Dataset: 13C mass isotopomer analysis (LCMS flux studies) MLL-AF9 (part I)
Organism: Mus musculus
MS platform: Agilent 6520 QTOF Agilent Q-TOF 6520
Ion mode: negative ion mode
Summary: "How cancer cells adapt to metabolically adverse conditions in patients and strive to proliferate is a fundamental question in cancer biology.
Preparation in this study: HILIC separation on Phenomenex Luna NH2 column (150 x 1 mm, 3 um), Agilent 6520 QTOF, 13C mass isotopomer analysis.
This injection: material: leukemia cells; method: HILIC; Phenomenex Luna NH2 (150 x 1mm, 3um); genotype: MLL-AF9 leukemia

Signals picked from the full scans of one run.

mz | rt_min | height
205.007 | 12.90 | 2.3e3
879.605 | 12.90 | 1.5e3
353.035 | 12.92 | 4.0e3
905.622 | 12.92 | 3.9e3
375.019 | 12.92 | 1.9e3
228.047 | 12.92 | 1.2e3
528.077 | 12.94 | 1.6e3
183.999 | 12.94 | 1.4e3
150.057 | 12.95 | 1.5e3
863.554 | 12.95 | 1.2e3
400.098 | 12.97 | 1.6e3
342.137 | 12.97 | 1.2e3
188.002 | 13.02 | 1.3e3
227.984 | 13.04 | 2.7e3
739.511 | 13.04 | 2.6e3
760.512 | 13.04 | 1.7e3
171.136 | 13.04 | 1.5e3
674.202 | 13.05 | 1.4e3
772.518 | 13.07 | 1.3e3
505.066 | 13.10 | 1.8e3
195.809 | 13.12 | 1.9e3
327.030 | 13.14 | 3.2e3
231.062 | 13.14 | 2.0e3
367.240 | 13.14 | 1.7e3
304.064 | 13.14 | 1.2e3
635.226 | 13.15 | 4.2e3
821.568 | 13.15 | 1.9e3
326.033 | 13.15 | 1.7e3
92.928 | 13.15 | 1.4e3
260.023 | 13.17 | 3.3e3
235.180 | 13.17 | 1.7e3
171.139 | 13.17 | 1.4e3
336.896 | 13.19 | 1.4e3
367.242 | 13.20 | 1.9e3
261.054 | 13.20 | 1.5e3
577.033 | 13.22 | 1.5e3
328.043 | 13.22 | 1.5e3
780.015 | 13.22 | 1.3e3
698.077 | 13.24 | 2.8e3
578.027 | 13.24 | 2.8e3
